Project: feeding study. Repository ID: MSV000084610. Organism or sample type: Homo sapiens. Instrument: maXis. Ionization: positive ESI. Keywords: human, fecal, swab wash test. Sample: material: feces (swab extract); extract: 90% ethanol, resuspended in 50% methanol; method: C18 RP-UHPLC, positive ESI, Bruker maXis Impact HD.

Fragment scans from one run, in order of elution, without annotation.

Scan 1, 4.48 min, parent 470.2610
166.0864; 10
180.1013; 17
209.0776; 6
285.1592; 7
301.1528; 15
303.1666; 7
344.1689; 19
345.1772; 100
346.1792; 40
470.2609; 56

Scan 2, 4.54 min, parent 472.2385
124.0746; 6
180.0998; 100
181.1039; 12
303.1681; 15
304.1736; 4
345.1441; 6
345.1761; 10
347.1576; 17
348.1613; 4
470.2613; 4

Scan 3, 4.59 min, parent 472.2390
124.0743; 7
168.0633; 6
180.0998; 100
181.1034; 14
209.0764; 3
303.1667; 10
345.1401; 25
346.1429; 6
347.1570; 17
348.1581; 5

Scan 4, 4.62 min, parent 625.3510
344.1683; 14
466.2296; 12
467.2342; 6
468.2437; 31
469.2479; 12
540.0004; 15
593.3252; 22
594.3296; 8
622.0224; 100
623.0266; 23

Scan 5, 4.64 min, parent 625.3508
301.1502; 7
343.1617; 7
344.1679; 14
468.2434; 39
469.2470; 13
539.9999; 11
593.3251; 28
594.3292; 12
622.0203; 100
623.0228; 23

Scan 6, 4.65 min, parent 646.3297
360.1433; 42
377.1660; 64
466.2288; 74
484.2355; 47
485.2270; 51
500.2317; 38
502.2497; 100
503.2365; 99
591.3106; 48
609.3246; 38

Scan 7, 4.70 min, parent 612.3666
180.0998; 100
181.1019; 12
183.1097; 4
301.1519; 6
303.1670; 6
305.1829; 9
308.1930; 28
309.1975; 5
315.1447; 4
329.1499; 6

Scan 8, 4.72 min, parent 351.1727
125.0031; 19
132.0443; 6
143.0858; 6
146.0581; 14
241.1308; 7
242.1363; 9
259.1405; 8
273.1563; 24
301.1516; 100
302.1550; 25

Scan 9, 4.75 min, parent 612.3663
180.0994; 100
181.1024; 14
183.1114; 7
289.1149; 6
305.1818; 7
308.1935; 23
309.1969; 5
592.3444; 4
609.3353; 5
610.3509; 23

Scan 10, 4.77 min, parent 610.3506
168.1000; 23
180.0995; 29
303.1649; 8
308.1927; 5
317.1442; 5
358.1699; 7
359.1774; 8
411.2339; 5
608.3337; 20
610.3509; 100

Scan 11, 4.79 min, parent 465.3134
145.1002; 26
209.1295; 26
267.1700; 26
285.1814; 100
307.2004; 29
325.2109; 40
345.1396; 44
393.2733; 74
394.2731; 29
411.2869; 28

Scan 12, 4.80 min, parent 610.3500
168.0995; 28
180.0993; 19
293.1823; 6
301.1506; 8
303.1664; 19
317.1455; 20
318.1487; 5
485.2685; 7
608.3357; 9
610.3505; 100
